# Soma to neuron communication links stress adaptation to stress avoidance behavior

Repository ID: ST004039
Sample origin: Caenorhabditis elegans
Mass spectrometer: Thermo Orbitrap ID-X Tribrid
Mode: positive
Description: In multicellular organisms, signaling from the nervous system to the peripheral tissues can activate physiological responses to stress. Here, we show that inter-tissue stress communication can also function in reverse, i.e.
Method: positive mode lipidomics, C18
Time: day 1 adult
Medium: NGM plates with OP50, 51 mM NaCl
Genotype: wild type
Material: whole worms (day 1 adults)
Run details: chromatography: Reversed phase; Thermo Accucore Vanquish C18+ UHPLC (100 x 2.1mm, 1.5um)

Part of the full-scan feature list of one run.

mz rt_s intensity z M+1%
575.503 979 4.7e5 - -
768.590 979 4.3e5 1 43
966.771 979 4.2e5 - -
770.606 979 2.7e5 - -
857.671 979 2.5e5 1 59
679.430 980 2.1e6 1 44
790.631 980 1.3e6 1 51
724.488 980 9.0e5 1 45
852.648 980 5.3e5 1 55
690.603 980 5.2e5 1 41
850.629 980 4.1e5 1 45
667.528 980 3.6e5 1 42
798.637 980 3.0e5 1 48
604.578 980 2.6e5 - -
299.258 980 2.3e5 - -
570.546 980 1.9e5 - -
1488.172 982 1.8e6 1 86
810.600 982 8.5e5 1 45
766.572 982 8.1e5 1 53
886.700 982 4.0e5 1 73
702.602 982 3.6e5 1 57
844.647 982 3.3e5 1 39
714.624 982 2.1e5 - -
679.527 982 1.9e5 - -
1462.157 983 1.4e6 1 94
860.684 983 1.0e6 1 53
832.690 983 7.9e5 1 43
824.612 983 6.6e5 1 51
796.618 983 4.5e5 1 46
1492.207 983 2.3e5 - -
1436.141 985 6.8e5 1 99
761.616 985 3.8e5 1 47
782.611 985 3.2e5 - -
745.537 985 2.9e5 - -
768.613 986 1.1e6 1 59
740.556 986 6.0e5 - -
721.507 986 2.0e5 - -
931.677 986 1.9e5 1 52
624.556 988 2.3e6 1 40
918.681 988 3.4e5 1 66
686.629 988 3.3e5 - -
390.249 988 3.2e5 - -
756.671 989 7.7e5 1 46
742.656 989 5.2e5 - -
648.556 989 3.9e5 1 53
598.577 989 2.1e5 - -
683.582 991 2.6e6 1 41
511.508 991 2.5e6 1 38
726.624 991 2.4e6 1 47
822.600 991 2.0e6 1 55
784.702 991 1.5e6 1 59
1383.183 991 1.5e6 1 94
580.566 991 9.7e5 1 45
770.651 991 9.1e5 1 50
890.650 991 6.7e5 1 64
721.537 991 4.0e5 - -
433.477 991 3.8e5 - -
734.569 991 3.1e5 - -
562.555 991 3.1e5 1 51
493.498 991 2.8e5 - -
797.650 991 2.0e5 - -
408.223 991 2.0e5 - -
840.646 993 1.1e6 1 47
702.567 993 1.1e6 1 51
1413.149 993 1.1e6 1 88
858.702 993 1.0e6 1 70
1474.157 993 9.0e5 1 82
584.525 993 7.5e5 - -
1486.156 993 5.7e5 1 67
664.551 993 4.9e5 1 55
613.597 993 3.1e5 - -
612.594 993 2.8e5 - -
1294.154 993 2.4e5 - -
1340.144 994 1.1e6 1 89
1490.151 994 7.9e5 1 100
730.608 994 6.9e5 - -
1271.049 994 6.6e5 1 75
632.559 994 6.3e5 1 46
668.630 994 4.7e5 - -
655.634 994 4.6e5 1 43
730.507 994 3.3e5 - -
1482.123 994 2.8e5 1 83
697.681 994 2.7e5 - -
790.632 996 1.9e6 1 54
752.556 996 1.7e6 1 47
798.600 996 1.2e6 1 51
831.694 996 8.5e5 - -
728.583 996 2.9e5 1 53
589.555 996 2.8e5 - -
788.627 996 2.1e5 - -
570.545 997 1.9e6 1 41
758.221 997 1.7e6 1 65
770.606 997 1.2e6 1 46
768.589 997 1.1e6 1 48
583.541 997 7.7e5 1 36
547.469 997 6.9e5 1 40
1337.097 997 5.7e5 1 102
339.289 997 5.5e5 - -
568.530 997 4.7e5 - -
663.453 997 4.3e5 - -
465.467 997 4.3e5 - -
325.273 997 4.0e5 - -
598.540 997 3.8e5 1 61
854.662 997 3.3e5 - -
629.512 999 8.8e5 1 37
652.588 999 7.1e5 1 38
805.679 999 4.1e5 1 47
626.536 999 3.8e5 1 26
714.567 999 3.4e5 1 37
636.556 999 3.0e5 - -
607.529 999 2.4e5 - -
866.662 1000 7.2e5 1 54
1372.170 1000 6.2e5 1 89
846.661 1000 2.3e5 - -
674.571 1002 2.3e6 1 43
776.580 1002 1.3e6 1 40
809.650 1002 8.1e5 1 45
664.585 1002 8.0e5 1 46
413.266 1002 5.5e5 1 37
687.661 1002 5.2e5 1 60
478.389 1002 4.2e5 1 37
750.558 1002 3.7e5 1 52
702.602 1002 3.5e5 - -
843.694 1002 2.1e5 1 61
679.527 1002 1.9e5 - -
766.598 1003 2.2e6 1 54
786.600 1003 1.6e6 1 52
436.342 1003 1.6e6 - -
565.566 1003 1.3e6 1 35
842.662 1003 1.0e6 1 54
794.629 1003 8.7e5 - -
1024.732 1003 6.4e5 1 50
821.700 1003 6.2e5 1 22
804.611 1003 6.1e5 1 42
610.624 1003 5.1e5 1 30
716.582 1003 4.1e5 1 57
810.600 1003 3.7e5 - -
780.588 1003 2.4e5 - -
782.606 1003 2.3e5 1 56
781.535 1003 2.0e5 - -
623.620 1003 2.0e5 - -
352.233 1003 2.0e5 - -
606.582 1003 1.9e5 - -
746.606 1005 2.3e6 1 49
589.519 1005 6.1e5 1 40
688.587 1005 2.6e5 - -
408.259 1005 2.5e5 - -
817.608 1005 2.3e5 1 55
849.705 1006 1.3e6 1 41
540.535 1006 8.4e5 1 36
822.641 1006 2.0e5 - -
1492.166 1008 1.1e6 1 98
1488.171 1008 9.2e5 1 84
662.572 1008 8.6e5 1 47
782.649 1008 5.9e5 1 53
878.663 1008 4.0e5 1 49
845.719 1008 3.7e5 1 42
754.571 1009 1.3e6 1 47
706.574 1009 6.4e5 1 47
548.503 1009 4.8e5 1 29
786.636 1009 4.4e5 1 54
833.710 1009 4.3e5 1 58
874.700 1009 4.2e5 1 52
762.637 1009 3.7e5 1 50
733.550 1009 3.2e5 - -
777.648 1009 2.9e5 1 49
817.719 1011 5.1e5 - -
875.731 1011 3.7e5 1 54
591.571 1011 2.1e5 - -
839.660 1012 9.7e5 1 51
817.628 1012 3.7e5 1 51
869.676 1012 3.3e5 1 50
674.572 1014 2.2e6 1 45
854.664 1014 8.0e5 1 47
798.601 1014 5.5e5 1 60
702.603 1014 4.2e5 - -
745.621 1015 7.0e5 1 46
706.598 1015 4.6e5 - -
884.673 1015 3.1e5 1 56
784.621 1015 3.0e5 - -
708.512 1015 2.9e5 - -
652.551 1015 2.5e5 - -
678.566 1017 9.4e5 1 45
678.603 1017 8.6e5 1 41
655.527 1017 6.8e5 1 45
748.585 1017 5.9e5 1 44
877.745 1017 3.7e5 - -
866.663 1018 5.1e5 1 58
255.159 1018 1.9e5 - -
624.592 1020 1.2e6 1 39
1131.971 1020 9.7e5 1 80
824.616 1020 9.0e5 1 61
598.540 1020 7.7e5 - -
606.582 1020 5.1e5 1 50
1476.172 1020 2.0e5 1 113
643.527 1021 1.5e6 1 48
666.603 1021 1.3e6 1 42
339.289 1021 7.3e5 - -
523.545 1021 5.7e5 1 45
505.534 1021 4.9e5 1 39
780.588 1021 4.2e5 1 57
621.545 1021 4.1e5 - -
1193.062 1021 3.3e5 - -
540.571 1021 2.7e5 - -
568.603 1021 2.4e5 - -
1167.047 1021 2.3e5 1 111
845.710 1021 2.2e5 - -
612.556 1023 2.6e6 1 36
746.608 1023 1.1e6 - -
788.653 1023 9.5e5 1 48
742.598 1023 9.1e5 1 53
775.632 1023 7.1e5 1 52
617.511 1023 5.7e5 1 41
582.582 1023 5.6e5 1 42
450.430 1023 4.8e5 - -
754.598 1023 2.8e5 1 50
756.613 1024 9.1e5 1 51
640.552 1024 4.9e5 1 45
800.617 1024 3.5e5 1 54
688.587 1024 2.0e5 - -
662.572 1026 2.6e6 1 49
626.514 1026 7.2e5 - -
654.545 1026 6.1e5 - -
656.619 1026 5.6e5 - -
690.603 1026 4.7e5 1 54
367.336 1026 3.7e5 - -
603.534 1026 3.7e5 1 50
668.583 1026 2.2e5 - -
823.666 1026 2.0e5 - -
828.650 1027 5.7e5 - -
650.609 1027 3.5e5 1 44
770.606 1027 3.3e5 1 52
612.592 1027 3.1e5 - -
700.588 1027 2.8e5 - -
577.519 1027 2.8e5 - -
836.617 1027 2.6e5 - -
652.551 1029 6.2e5 - -
796.583 1029 3.5e5 1 44
886.689 1029 2.4e5 - -
576.571 1031 2.2e6 1 45
652.636 1031 7.4e5 1 43
812.616 1031 6.9e5 1 62
616.564 1031 5.6e5 - -
766.572 1031 3.9e5 1 54
1488.173 1031 3.9e5 1 104
681.686 1031 3.8e5 1 44
639.640 1031 3.2e5 - -
789.684 1032 2.0e6 1 50
804.648 1032 1.8e6 1 53
1368.175 1032 1.5e6 1 102
627.613 1032 9.0e5 - -
1218.168 1032 7.3e5 1 114
624.558 1032 5.0e5 - -
1398.186 1032 4.2e5 1 79
588.572 1032 4.2e5 - -
682.645 1034 2.4e6 1 53
770.687 1034 2.0e6 1 54
711.697 1034 1.7e6 1 53
664.587 1034 1.2e6 1 51
725.713 1034 9.4e5 1 58
686.593 1034 9.0e5 1 49
1270.160 1034 8.6e5 1 96
783.682 1034 5.1e5 - -
1293.236 1034 4.4e5 1 78
651.556 1034 4.1e5 - -
768.671 1034 4.0e5 - -
695.665 1034 3.9e5 - -
697.683 1034 2.5e5 - -
683.666 1034 2.3e5 - -
812.733 1034 2.3e5 - -
676.587 1035 1.9e6 1 41
714.624 1035 4.0e5 1 48
704.618 1035 3.2e5 - -
691.549 1035 2.2e5 - -
819.695 1037 8.3e5 1 41
788.653 1037 7.1e5 - -
669.567 1037 3.7e5 - -
856.680 1037 2.9e5 - -
698.665 1038 1.1e6 1 52
666.567 1038 7.1e5 1 53
846.702 1038 6.1e5 - -
823.666 1038 5.7e5 1 64
726.697 1038 4.1e5 - -
824.616 1038 3.8e5 - -
768.613 1038 3.5e5 - -
694.598 1038 3.4e5 1 40
638.572 1040 2.3e6 1 38
782.723 1040 6.7e5 - -
717.601 1040 5.1e5 - -
650.608 1040 4.6e5 - -
553.592 1040 4.4e5 - -
572.525 1040 3.5e5 1 43
770.723 1040 3.3e5 1 60
700.681 1040 3.1e5 - -
784.739 1041 1.7e6 1 58
719.616 1041 1.7e6 1 46
794.608 1041 1.4e6 1 66
753.671 1041 1.1e6 1 52
1411.286 1041 9.4e5 1 82
834.711 1041 6.5e5 1 27
525.561 1041 6.3e5 1 32
798.755 1041 5.2e5 1 66
489.539 1041 3.7e5 - -
756.708 1041 2.7e5 1 61
1394.266 1041 1.9e5 1 118
796.665 1043 2.0e6 1 59
859.734 1043 1.4e6 1 51
836.658 1043 9.0e5 1 67
770.606 1043 6.7e5 1 51
692.582 1043 5.9e5 1 50
818.629 1043 5.0e5 1 67
892.678 1043 3.9e5 1 54
652.624 1043 3.0e5 - -
770.629 1044 2.4e6 1 59
626.572 1044 2.1e6 1 42
783.625 1044 8.0e5 - -
747.553 1044 4.7e5 1 52
716.582 1044 4.6e5 - -
594.582 1044 4.5e5 - -
654.603 1044 3.8e5 - -
1492.202 1044 3.6e5 1 75
631.527 1044 3.3e5 1 41
830.663 1046 2.7e6 1 50
539.540 1046 1.6e6 1 34
646.577 1046 1.0e6 1 57
704.582 1046 8.5e5 1 56
804.648 1046 8.0e5 - -
629.551 1046 5.5e5 - -
584.598 1046 4.4e5 - -
768.587 1046 3.9e5 - -
732.613 1046 3.7e5 1 61
628.551 1046 2.9e5 - -
853.676 1047 4.2e5 1 49
682.598 1047 2.2e5 1 48
784.739 1049 1.6e6 1 52
413.266 1049 6.6e5 1 28
654.567 1049 5.8e5 1 49
798.754 1049 5.6e5 1 59
868.679 1049 5.5e5 1 51
822.598 1049 3.1e5 - -
507.550 1049 2.5e5 - -
582.582 1049 2.2e5 - -
846.702 1050 2.6e6 1 52
688.587 1050 9.0e5 - -
762.600 1050 7.9e5 1 44
643.527 1050 5.9e5 1 43
759.635 1050 3.6e5 - -
666.604 1050 3.5e5 1 47
772.621 1053 1.1e6 1 54
769.587 1053 8.6e5 1 48
686.593 1053 5.7e5 1 43
769.616 1053 2.0e5 - -
669.566 1053 2.0e5 - -
620.597 1055 1.7e6 1 45
718.598 1055 1.5e6 1 50
666.567 1055 1.0e6 1 43
746.629 1055 6.2e5 1 60
694.598 1055 5.2e5 1 47
660.590 1055 4.9e5 - -
603.535 1055 3.1e5 - -
856.679 1055 3.0e5 1 67
664.587 1056 1.2e6 1 47
886.733 1056 9.2e5 1 56
730.598 1056 8.1e5 1 50
914.765 1056 7.4e5 1 64
768.587 1056 6.8e5 - -
832.240 1056 4.7e5 - -
758.629 1056 3.8e5 - -
891.689 1056 2.3e5 - -
1493.208 1056 2.2e5 - -
596.598 1058 2.5e6 1 44
692.617 1058 3.0e5 1 44
670.634 1060 2.7e6 1 46
871.727 1060 3.3e5 1 79
850.632 1060 2.7e5 1 56
815.700 1061 2.4e6 1 54
680.582 1061 1.9e6 1 39
769.666 1061 9.6e5 1 47
798.718 1061 9.1e5 1 51
708.614 1061 8.5e5 1 54
784.623 1061 7.7e5 1 55
733.595 1061 7.0e5 1 41
798.682 1061 5.9e5 - -
842.677 1061 2.6e5 - -
626.608 1063 1.7e6 1 42
826.632 1063 8.2e5 1 57
780.588 1063 3.4e5 1 40
794.629 1063 1.9e5 1 70
784.702 1063 1.9e5 - -
630.579 1066 2.4e6 1 47
803.700 1066 2.4e6 1 56
1216.188 1066 2.1e6 1 89
653.655 1066 1.7e6 1 46
709.718 1066 1.0e6 1 50
818.663 1066 4.4e5 - -
1246.199 1067 2.0e6 1 83
660.590 1067 1.8e6 1 44
683.666 1067 1.3e6 1 48
725.713 1067 1.0e6 1 51
1276.209 1067 9.0e5 - -
